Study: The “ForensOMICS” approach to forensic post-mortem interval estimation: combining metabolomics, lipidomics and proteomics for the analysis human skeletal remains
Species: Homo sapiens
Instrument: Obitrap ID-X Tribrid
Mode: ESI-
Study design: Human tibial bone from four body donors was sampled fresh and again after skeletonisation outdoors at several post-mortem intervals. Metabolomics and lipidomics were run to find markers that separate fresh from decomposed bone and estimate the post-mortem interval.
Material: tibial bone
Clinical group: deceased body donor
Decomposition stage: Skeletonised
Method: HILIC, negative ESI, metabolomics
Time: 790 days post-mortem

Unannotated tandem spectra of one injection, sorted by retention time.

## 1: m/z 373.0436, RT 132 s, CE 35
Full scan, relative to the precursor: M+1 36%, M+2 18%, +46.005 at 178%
strong (>30%): 373.0417 357.0127 262.2484
medium (5-30%): 225.0063 222.7684 195.0308 151.0339

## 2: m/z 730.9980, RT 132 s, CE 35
strong (>30%): 684.4375 552.3391 462.2875 134.9878
medium (5-30%): 594.3842 588.2421 331.9858 305.7548 248.7725 224.2770 220.9876 212.9082 191.8941 112.9857 104.0276 102.0038 100.9335

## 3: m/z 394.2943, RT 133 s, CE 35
strong (>30%): 379.4048 153.0998 138.1052 123.0376 111.8691 110.0076

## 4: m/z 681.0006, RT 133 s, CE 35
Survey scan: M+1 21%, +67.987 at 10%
strong (>30%): 84.9900
medium (5-30%): 584.7667 447.9440 402.4480 235.2675 232.1966 222.1820 220.1814 177.1543 170.9897 161.8298 143.8986 93.0413

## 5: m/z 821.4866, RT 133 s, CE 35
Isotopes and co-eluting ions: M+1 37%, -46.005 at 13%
strong (>30%): 711.2917 694.8058 659.3134 542.8786 531.1395 493.7354 304.2195 243.0733 198.8861 179.0549 113.0601
medium (5-30%): 169.1355 139.0000 103.0110 100.0320

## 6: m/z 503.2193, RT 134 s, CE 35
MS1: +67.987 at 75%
strong (>30%): 451.8142 406.6976 367.2449 341.4155 299.2576 195.0292 179.9759 163.1791
medium (5-30%): 464.3561 193.9502 108.1355

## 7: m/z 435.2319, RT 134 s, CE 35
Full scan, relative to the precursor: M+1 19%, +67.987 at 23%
strong (>30%): 367.2448 299.2578 112.9851
medium (5-30%): 143.8455 126.8668 114.9283 76.9188

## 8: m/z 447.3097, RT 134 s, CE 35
strong (>30%): 447.3093 385.3103 242.9420 174.9551
medium (5-30%): 352.0272 193.9579 146.9603 112.9850 107.9066

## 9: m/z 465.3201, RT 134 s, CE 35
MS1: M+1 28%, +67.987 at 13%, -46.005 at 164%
strong (>30%): 465.3207 421.3312 403.3200 260.8713
medium (5-30%): 353.3466 310.7740 285.8824 182.7844 180.9864 137.0235 103.9311 101.0921 71.0679

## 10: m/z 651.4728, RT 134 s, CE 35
strong (>30%): 651.4753 608.5715 594.4033 584.3696 475.6693 446.9492 390.4608 295.7784 174.9551 173.9342 153.0214

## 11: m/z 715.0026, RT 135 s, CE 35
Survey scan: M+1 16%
strong (>30%): 134.9877 104.9993
medium (5-30%): 468.2328 410.2914 374.1733 333.7335 317.7785 282.3139 230.7760 178.1289 160.8507 112.9855 87.0087

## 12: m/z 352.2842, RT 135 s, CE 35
strong (>30%): 295.2260 173.4111 173.4013 147.3134
medium (5-30%): 280.0735 190.5345 147.3504 147.3416 147.3319 147.3236 147.3042 147.2944 147.2854 115.4557 87.1692 83.5594 68.9131 68.3779

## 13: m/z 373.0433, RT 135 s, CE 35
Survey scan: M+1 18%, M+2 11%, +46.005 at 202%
strong (>30%): 357.0114 174.9550 154.1500 146.9606 141.0633 119.8331 67.8946

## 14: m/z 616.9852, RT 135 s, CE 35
strong (>30%): 570.3455 481.2986 480.2957
medium (5-30%): 596.8138 579.7850 571.3467 462.2863 375.2364 357.2561 348.3409 235.0000 189.1077 118.8543 80.9951

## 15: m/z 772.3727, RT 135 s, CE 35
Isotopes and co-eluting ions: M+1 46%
strong (>30%): 726.4760 594.3819 582.7714 499.4734 462.2850 408.3511 290.2401 158.9745 100.9329
medium (5-30%): 119.1531 90.0243 89.8992

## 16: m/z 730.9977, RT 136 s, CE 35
strong (>30%): 684.4356 134.9877
medium (5-30%): 615.8563 594.3825 552.3344 462.2879 303.2337 236.0958 220.9881 158.9752 107.0923 100.9336

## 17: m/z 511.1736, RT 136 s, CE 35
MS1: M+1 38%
strong (>30%): 465.1691 333.0718 315.0613
medium (5-30%): 396.4406 395.2936 346.3961 228.0139 196.8455 163.8835 112.9849

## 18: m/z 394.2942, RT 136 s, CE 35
strong (>30%): 337.2267 288.6927 232.1945 229.1722 100.0753

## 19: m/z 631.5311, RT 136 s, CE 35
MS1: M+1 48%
strong (>30%): 299.2578
medium (5-30%): 393.1930 301.9223 299.9823 246.1125 188.1570 186.0430 168.9495

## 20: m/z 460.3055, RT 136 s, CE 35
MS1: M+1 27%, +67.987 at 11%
strong (>30%): 381.3595 301.8826 237.2666 233.7621 128.8484 116.0425 101.0305 90.9017

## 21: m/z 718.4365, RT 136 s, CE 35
strong (>30%): 702.3107 642.4272 463.7863 446.3404 341.1789
medium (5-30%): 148.9441 107.8559 99.9555

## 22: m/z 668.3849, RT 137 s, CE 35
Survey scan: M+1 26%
strong (>30%): 622.3778
medium (5-30%): 631.3690 539.5754 352.7346 269.1592 146.8511 86.9462

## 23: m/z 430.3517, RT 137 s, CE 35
strong (>30%): 173.4094 147.3205 147.3101
medium (5-30%): 334.6602 292.0728 173.4004 161.1268 147.3387 147.3299 147.3009 125.7109 92.5989 88.8442 75.5206 65.6794

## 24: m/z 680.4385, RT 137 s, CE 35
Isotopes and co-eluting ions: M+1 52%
strong (>30%): 680.4394
medium (5-30%): 635.4181 440.4314 337.2176 309.9948 92.9988

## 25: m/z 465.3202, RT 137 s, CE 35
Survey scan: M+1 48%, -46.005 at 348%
strong (>30%): 465.3227 428.2809 424.6704 403.3187 394.6836 387.9584 260.8723 204.8101 199.9479 145.1722 137.0235 100.8823

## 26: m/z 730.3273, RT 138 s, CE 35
strong (>30%): 684.4360 552.3390 462.2885 100.9335
medium (5-30%): 594.3832 571.5099 427.0359 205.9679 137.9910

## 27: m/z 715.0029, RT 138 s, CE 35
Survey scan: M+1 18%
strong (>30%): 648.9333 517.0590 383.1089 272.3116 234.2462 149.1216 134.9876 112.9860

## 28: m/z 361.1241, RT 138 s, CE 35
strong (>30%): 61.9879
medium (5-30%): 227.5691 173.4114 173.4015 144.2914 107.6423 103.3029 98.7371 89.6145 79.9909 73.7840 65.0613 61.5925

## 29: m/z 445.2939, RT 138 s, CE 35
strong (>30%): 112.9850 68.9953
medium (5-30%): 445.2949 383.2941 104.9533 74.0285
weak (<5%): 134.1633 130.8407 91.9427

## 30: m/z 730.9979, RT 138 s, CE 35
strong (>30%): 684.4315 552.3386 462.2866 254.9168 134.9878
medium (5-30%): 670.1436 309.3318 294.0627 277.9467 245.1492 164.9791 128.8663

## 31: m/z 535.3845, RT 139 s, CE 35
strong (>30%): 486.5705 423.4517 401.8730 352.8164 307.0814 278.8346 158.9749 124.0943 100.9329 89.0240 80.8785 71.0853

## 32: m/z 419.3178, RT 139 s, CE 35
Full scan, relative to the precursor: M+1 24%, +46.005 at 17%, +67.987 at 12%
strong (>30%): 375.2736 89.0239
medium (5-30%): 357.2815 330.0897 273.1403 224.0023 148.9559 97.9299

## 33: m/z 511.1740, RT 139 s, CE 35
strong (>30%): 465.1679 333.0718
medium (5-30%): 460.1239 399.7577 315.0617 295.9485 228.0143 197.8531 137.9059 102.9562

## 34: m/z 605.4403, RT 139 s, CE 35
strong (>30%): 605.4388 311.2214 158.9748 115.9200 112.9849 100.9331
medium (5-30%): 582.0708 485.9424 396.9738 314.8883 273.9245 143.0447 99.0341

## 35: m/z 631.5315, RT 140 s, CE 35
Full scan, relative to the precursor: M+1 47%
strong (>30%): 299.2579
medium (5-30%): 477.9372 474.9675 459.3104 294.2696 253.2526 249.8258 199.9634 123.9460

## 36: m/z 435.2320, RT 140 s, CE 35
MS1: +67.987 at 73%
strong (>30%): 299.2574 299.1920 247.0935 211.1115 203.1853

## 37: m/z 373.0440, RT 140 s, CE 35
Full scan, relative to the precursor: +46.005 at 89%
strong (>30%): 327.2892 304.9114 174.9553 112.9850 91.0381 68.0493

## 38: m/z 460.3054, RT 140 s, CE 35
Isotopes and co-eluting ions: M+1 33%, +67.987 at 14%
strong (>30%): 304.8221 156.8458 100.9328 98.0819 88.9651 81.0572

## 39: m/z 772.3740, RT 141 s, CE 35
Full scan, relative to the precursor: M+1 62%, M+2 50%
strong (>30%): 726.4753 675.5206 594.3824 462.2820 378.1254 376.2406 238.9050 169.9212 158.9745 145.9568 115.9202 100.9330
medium (5-30%): 112.8568 111.8916

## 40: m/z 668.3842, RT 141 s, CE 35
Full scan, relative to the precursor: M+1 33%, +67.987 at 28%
strong (>30%): 622.3793 112.9851
medium (5-30%): 609.9854 576.8658 541.1592 192.1238 137.0776 127.0650
